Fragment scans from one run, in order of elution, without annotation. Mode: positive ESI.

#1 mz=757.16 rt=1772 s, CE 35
287.01 <56>; 392.82 <16>; 409.13 <15>; 409.96 <71>; 411.09 <16>; 412.01 <17>; 432.96 <55>; 522.82 <13>; 527.93 <12>; 535.82 <22>; 535.99 <16>; 549.85 <14>; 553.81 <15>; 554.88 <14>; 567.75 <21>; 568.02 <19>; 568.90 <11>; 571.98 <11>; 594.79 <18>; 595.75 <11>; 598.87 <16>; 612.99 <14>; 613.92 <13>; 621.86 <54>; 622.82 <12>; 626.77 <24>; 639.84 <100>; 640.88 <54>; 657.83 <36>; 668.76 <11>; 670.89 <39>; 671.91 <13>; 684.91 <70>; 685.84 <22>; 712.87 <26>; 738.96 <15>

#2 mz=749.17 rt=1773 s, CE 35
357.92 <9>; 358.87 <2>; 417.65 <2>; 417.90 <3>; 519.88 <18>; 520.85 <5>; 545.72 <2>; 545.99 <2>; 561.06 <2>; 561.87 <7>; 562.91 <19>; 563.87 <6>; 588.82 <3>; 589.03 <2>; 616.93 <5>; 617.98 <6>; 618.96 <100>; 619.90 <22>; 631.90 <7>; 632.92 <3>; 648.88 <2>; 649.92 <5>; 659.92 <2>; 660.97 <10>; 661.82 <20>; 662.87 <10>; 663.91 <2>; 703.87 <3>; 704.87 <20>; 705.97 <4>; 730.84 <3>; 731.08 <3>

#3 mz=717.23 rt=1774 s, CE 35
370.01 <100>; 541.30 <2>; 541.86 <3>; 542.34 <3>

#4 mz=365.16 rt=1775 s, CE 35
104.85 <3>; 126.90 <4>; 144.95 <3>; 230.83 <28>; 231.78 <2>; 248.83 <62>; 249.78 <5>; 302.94 <4>; 320.61 <59>; 321.45 <5>; 321.68 <5>; 347.25 <5>; 348.01 <100>; 349.05 <12>

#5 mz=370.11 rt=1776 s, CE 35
166.82 <2>; 226.90 <19>; 227.96 <3>; 270.94 <33>; 272.00 <4>; 284.05 <25>; 284.97 <5>; 297.96 <2>; 299.00 <39>; 300.03 <7>; 308.05 <4>; 326.09 <100>; 327.05 <16>; 342.96 <41>; 344.04 <7>

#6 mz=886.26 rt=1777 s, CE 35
256.01 <4>; 273.85 <27>; 286.83 <8>; 287.05 <11>; 291.90 <23>; 433.00 <23>; 434.16 <3>; 435.71 <3>; 453.86 <100>; 519.13 <2>; 519.24 <3>; 538.77 <2>; 560.32 <3>; 564.04 <2>; 576.91 <2>; 592.91 <2>; 594.82 <10>; 636.94 <3>; 705.86 <2>; 710.45 <2>; 721.63 <2>; 722.14 <4>; 723.87 <3>; 736.21 <3>; 739.85 <4>; 740.13 <2>; 740.35 <2>; 742.33 <2>; 757.00 <4>; 769.30 <2>; 795.72 <4>; 819.32 <2>; 837.13 <3>; 840.73 <3>; 866.80 <4>; 868.04 <4>

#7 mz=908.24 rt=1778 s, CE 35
476.10 <40>; 477.10 <7>; 478.09 <3>; 705.09 <4>; 762.13 <100>; 763.09 <34>; 764.13 <7>; 851.09 <6>; 852.17 <3>

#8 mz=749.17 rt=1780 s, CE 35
357.87 <9>; 417.96 <5>; 519.97 <15>; 520.70 <3>; 520.95 <4>; 521.17 <3>; 561.82 <8>; 562.88 <18>; 563.88 <8>; 574.10 <3>; 576.95 <3>; 613.85 <3>; 616.77 <3>; 616.98 <3>; 617.81 <5>; 618.10 <7>; 618.88 <100>; 619.96 <26>; 631.56 <5>; 631.89 <10>; 633.01 <4>; 648.74 <4>; 649.65 <3>; 649.91 <5>; 660.79 <7>; 661.07 <8>; 661.80 <22>; 662.65 <6>; 662.94 <8>; 663.97 <4>; 676.78 <3>; 704.95 <18>; 705.72 <3>; 705.97 <4>; 730.79 <4>; 731.00 <4>

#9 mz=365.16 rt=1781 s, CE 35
104.92 <3>; 126.90 <5>; 230.86 <27>; 231.81 <2>; 248.82 <56>; 249.83 <4>; 303.01 <6>; 320.46 <50>; 321.32 <3>; 321.66 <4>; 347.15 <3>; 348.05 <100>; 349.00 <10>

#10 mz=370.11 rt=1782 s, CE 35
166.93 <2>; 226.91 <19>; 227.82 <3>; 227.99 <3>; 270.94 <41>; 271.85 <3>; 283.66 <4>; 284.05 <23>; 284.87 <4>; 285.11 <3>; 299.01 <45>; 300.03 <5>; 300.23 <5>; 307.99 <4>; 326.05 <100>; 327.05 <16>; 342.99 <47>; 343.99 <6>

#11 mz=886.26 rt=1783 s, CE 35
273.87 <33>; 286.93 <15>; 291.85 <21>; 292.11 <19>; 360.94 <3>; 433.01 <20>; 435.83 <3>; 453.86 <100>; 594.75 <11>; 724.00 <3>; 739.76 <3>; 740.09 <3>; 805.03 <2>

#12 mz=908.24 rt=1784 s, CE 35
419.05 <3>; 476.04 <35>; 477.10 <8>; 705.05 <4>; 762.10 <100>; 763.09 <34>; 763.97 <7>; 764.21 <7>; 851.08 <6>; 852.09 <2>

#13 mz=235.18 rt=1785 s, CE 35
85.95 <100>; 86.88 <5>; 213.86 <6>

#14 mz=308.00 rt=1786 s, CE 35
174.92 <9>; 179.95 <3>; 201.87 <38>; 202.91 <5>; 207.98 <9>; 209.06 <16>; 210.11 <2>; 215.86 <3>; 222.90 <4>; 237.86 <6>; 243.91 <100>; 244.96 <22>; 245.83 <2>; 246.06 <3>; 261.01 <6>; 265.86 <72>; 266.81 <6>; 279.92 <87>; 280.94 <12>; 288.87 <10>

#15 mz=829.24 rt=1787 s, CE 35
287.02 <90>; 432.99 <100>; 594.78 <2>; 682.99 <3>

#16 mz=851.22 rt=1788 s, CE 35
419.04 <34>; 420.03 <5>; 705.12 <100>; 706.12 <37>; 707.11 <8>

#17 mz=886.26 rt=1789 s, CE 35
273.55 <14>; 273.87 <21>; 286.99 <11>; 291.87 <21>; 397.05 <7>; 432.95 <13>; 433.89 <6>; 434.94 <5>; 450.92 <9>; 451.11 <7>; 452.09 <9>; 452.86 <5>; 453.87 <100>; 493.08 <5>; 586.94 <8>; 593.88 <5>; 594.10 <6>; 594.83 <16>; 664.92 <5>; 703.92 <7>; 722.99 <5>; 723.91 <6>; 734.04 <5>; 737.72 <5>; 737.96 <6>; 739.94 <6>; 821.40 <5>; 829.18 <9>; 829.36 <8>; 829.76 <5>; 829.91 <5>; 837.22 <5>; 837.59 <5>; 853.06 <9>; 865.75 <5>; 866.84 <6>

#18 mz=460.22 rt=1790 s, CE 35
165.05 <71>; 232.98 <2>; 262.87 <100>; 279.60 <3>; 280.75 <89>; 297.90 <2>; 424.84 <2>; 441.01 <2>; 442.44 <2>

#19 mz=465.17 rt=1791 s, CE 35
184.88 <2>; 303.04 <100>; 304.02 <17>

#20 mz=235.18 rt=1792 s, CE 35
85.94 <100>; 86.95 <6>

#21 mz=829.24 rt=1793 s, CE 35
287.00 <100>; 432.95 <94>; 583.23 <3>; 594.94 <2>; 682.95 <3>

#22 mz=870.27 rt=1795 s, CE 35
257.91 <24>; 275.85 <8>; 287.02 <6>; 418.96 <6>; 428.95 <11>; 429.17 <6>; 433.00 <9>; 437.93 <100>; 565.95 <7>; 566.82 <7>; 570.23 <8>; 647.37 <7>; 648.51 <8>; 649.09 <7>; 689.37 <6>; 699.08 <8>; 706.56 <8>; 706.89 <14>; 707.23 <9>; 707.92 <15>; 722.07 <18>; 723.14 <10>; 723.94 <10>; 725.67 <6>; 776.87 <6>; 780.24 <8>; 796.60 <8>; 819.94 <11>; 829.85 <6>; 830.13 <6>; 830.31 <7>; 846.33 <8>; 850.82 <6>; 852.13 <14>; 852.36 <15>; 852.74 <8>

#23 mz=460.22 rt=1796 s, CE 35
165.04 <85>; 166.02 <2>; 262.92 <100>; 263.96 <2>; 279.65 <3>; 280.66 <96>; 442.82 <2>

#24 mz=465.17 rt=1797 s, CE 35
184.95 <2>; 303.01 <100>; 303.97 <16>

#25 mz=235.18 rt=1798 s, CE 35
85.96 <100>; 86.97 <5>

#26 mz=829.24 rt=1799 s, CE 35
287.01 <100>; 432.95 <91>

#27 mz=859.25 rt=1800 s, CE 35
302.95 <97>; 448.87 <100>; 610.86 <3>

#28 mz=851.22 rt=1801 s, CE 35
419.01 <27>; 420.05 <4>; 705.15 <100>; 706.09 <36>; 707.10 <8>

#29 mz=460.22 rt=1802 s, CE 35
164.97 <65>; 166.05 <3>; 233.13 <2>; 262.92 <100>; 264.04 <3>; 280.65 <94>; 281.77 <2>; 442.00 <2>

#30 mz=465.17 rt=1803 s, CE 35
184.96 <2>; 303.08 <100>; 304.08 <15>

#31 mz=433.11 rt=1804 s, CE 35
287.00 <100>; 288.01 <14>; 361.00 <5>

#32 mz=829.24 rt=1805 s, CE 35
286.99 <97>; 432.91 <100>; 594.92 <4>

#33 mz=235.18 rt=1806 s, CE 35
85.96 <100>; 86.91 <8>; 213.87 <4>

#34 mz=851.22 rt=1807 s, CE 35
419.09 <24>; 420.08 <4>; 705.06 <100>; 706.08 <28>; 707.08 <4>

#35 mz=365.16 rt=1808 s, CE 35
126.91 <4>; 230.80 <20>; 231.68 <2>; 248.82 <52>; 249.83 <5>; 303.00 <4>; 320.57 <44>; 321.49 <5>; 321.84 <2>; 347.20 <2>; 348.01 <100>; 349.01 <12>

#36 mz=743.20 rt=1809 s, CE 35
303.00 <73>; 314.98 <2>; 345.04 <2>; 398.96 <5>; 399.17 <4>; 417.05 <5>; 428.86 <3>; 429.09 <2>; 435.06 <38>; 435.95 <6>; 448.91 <100>; 459.13 <3>; 476.98 <4>; 503.88 <2>; 504.08 <2>; 526.86 <5>; 527.19 <2>; 535.99 <17>; 537.05 <3>; 544.92 <7>; 549.94 <3>; 562.96 <10>; 563.93 <3>; 564.28 <3>; 564.51 <5>; 564.99 <3>; 580.16 <3>; 580.95 <39>; 581.92 <4>; 596.93 <32>; 598.00 <4>; 610.94 <8>; 638.63 <3>; 725.02 <5>

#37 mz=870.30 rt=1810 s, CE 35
258.06 <2>; 276.09 <5>; 287.05 <8>; 432.91 <5>; 433.08 <5>; 438.09 <100>; 439.05 <14>; 594.91 <3>

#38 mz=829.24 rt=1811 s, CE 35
287.05 <100>; 432.98 <83>; 594.74 <3>; 594.99 <3>; 622.15 <3>

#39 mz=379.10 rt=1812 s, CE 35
184.96 <52>; 185.97 <4>; 217.00 <6>; 309.85 <100>; 310.94 <12>; 311.87 <36>

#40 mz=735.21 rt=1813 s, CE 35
379.08 <100>

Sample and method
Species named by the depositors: Lotus japonicus
MS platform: LTQ-FT (Thermo Fisher Scientific)
This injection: ecotype: MG-20; tissue: stem; organism: Lotus japonicus
Title: Metabolic profiling of flavonoids in Lotus japonicus
